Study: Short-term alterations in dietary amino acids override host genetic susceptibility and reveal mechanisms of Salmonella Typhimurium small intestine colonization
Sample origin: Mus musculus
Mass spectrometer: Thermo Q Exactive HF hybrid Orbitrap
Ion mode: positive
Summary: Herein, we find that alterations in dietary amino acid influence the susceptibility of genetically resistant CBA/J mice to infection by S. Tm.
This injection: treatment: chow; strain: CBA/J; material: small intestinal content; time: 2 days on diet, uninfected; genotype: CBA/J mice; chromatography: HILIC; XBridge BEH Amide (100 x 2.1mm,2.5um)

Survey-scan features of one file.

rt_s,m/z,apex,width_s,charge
502,151.626,1.6e8,1,-
502,188.176,4.6e6,3,1
503,74.096,3.5e6,3,-
504,187.144,4.5e6,5,1
504,152.127,5.5e7,2,-
505,151.625,4.0e8,4,2
505,360.150,8.2e6,5,1
505,243.170,4.6e6,5,1
505,302.244,7.0e7,5,1
505,162.076,4.5e6,4,-
506,152.124,4.8e6,4,1
506,248.124,3.6e6,5,1
507,74.096,3.7e6,3,-
507,374.165,6.9e6,5,1
507,162.076,4.4e6,2,-
507,180.087,3.4e6,6,1
508,490.176,4.6e6,4,1
508,134.045,4.3e6,3,1
508,162.076,3.6e6,2,-
509,987.482,3.5e6,5,2
510,276.119,5.4e6,5,1
510,205.082,7.4e6,2,-
511,151.626,6.6e7,1,-
511,144.618,4.8e6,2,-
511,260.197,4.3e6,2,-
512,260.197,4.8e6,4,1
512,168.077,5.4e6,1,-
512,205.082,1.1e7,2,1
513,144.618,7.3e6,2,-
513,168.077,8.5e6,1,-
514,288.228,4.4e6,5,1
515,168.077,1.0e7,2,1
516,206.152,6.0e6,8,1
516,179.128,5.4e6,2,-
516,174.076,5.0e6,2,-
516,225.123,4.6e6,2,-
516,473.283,5.4e6,5,1
517,168.077,1.0e7,3,-
517,174.076,6.0e6,4,-
517,225.123,5.1e6,4,1
518,86.097,5.8e6,4,1
518,373.244,3.7e7,5,1
518,187.126,2.0e7,5,2
519,74.096,3.8e6,41,-
520,374.240,5.3e6,5,1
522,260.197,5.6e6,5,1
523,179.128,4.5e7,7,2
523,358.253,8.4e6,7,1
524,357.249,4.7e7,7,-
524,426.209,5.0e6,7,1
526,255.145,1.1e7,2,1
527,255.145,1.0e7,3,-
529,272.135,5.1e6,5,1
529,246.181,5.8e6,2,-
530,189.160,7.8e6,5,1
531,246.181,7.8e6,3,1
531,388.255,1.4e7,5,1
533,275.135,1.7e7,5,1
535,522.203,8.4e6,5,1
535,253.129,9.3e6,7,1
535,527.158,4.9e6,7,1
535,325.113,3.7e6,5,-
538,375.235,6.0e6,5,1
541,263.087,1.2e7,5,1
542,191.066,1.0e7,2,-
544,750.883,3.5e6,5,-
544,191.066,1.3e7,4,1
545,375.224,5.4e6,6,-
545,261.119,4.1e6,4,1
545,527.158,4.2e6,5,1
546,522.203,3.5e7,5,1
546,227.114,1.5e7,5,1
547,156.077,1.8e7,2,-
547,347.229,4.1e6,4,1
547,235.092,3.9e6,5,1
548,329.157,5.4e6,4,1
548,175.119,5.7e7,1,-
549,156.077,3.2e7,4,1
549,110.071,4.6e6,5,-
550,417.160,6.0e6,5,1
550,434.187,2.1e7,5,1
551,175.119,1.6e8,3,1
553,176.122,9.1e6,2,-
556,374.240,6.4e6,5,1
561,147.113,5.6e6,1,-
561,301.151,4.9e6,4,1
561,417.187,4.7e6,4,1
561,130.086,3.9e6,1,-
562,130.086,8.7e6,1,-
562,272.172,6.7e6,13,-
562,147.113,2.9e7,1,-
563,84.081,4.9e6,2,-
563,257.124,4.7e6,6,1
564,147.113,4.7e7,2,1
565,130.086,2.2e7,5,1
565,84.081,5.8e6,4,1
566,328.187,7.4e6,5,1
566,244.166,3.8e6,16,1
568,262.103,7.0e6,3,1
570,213.098,8.3e6,5,1
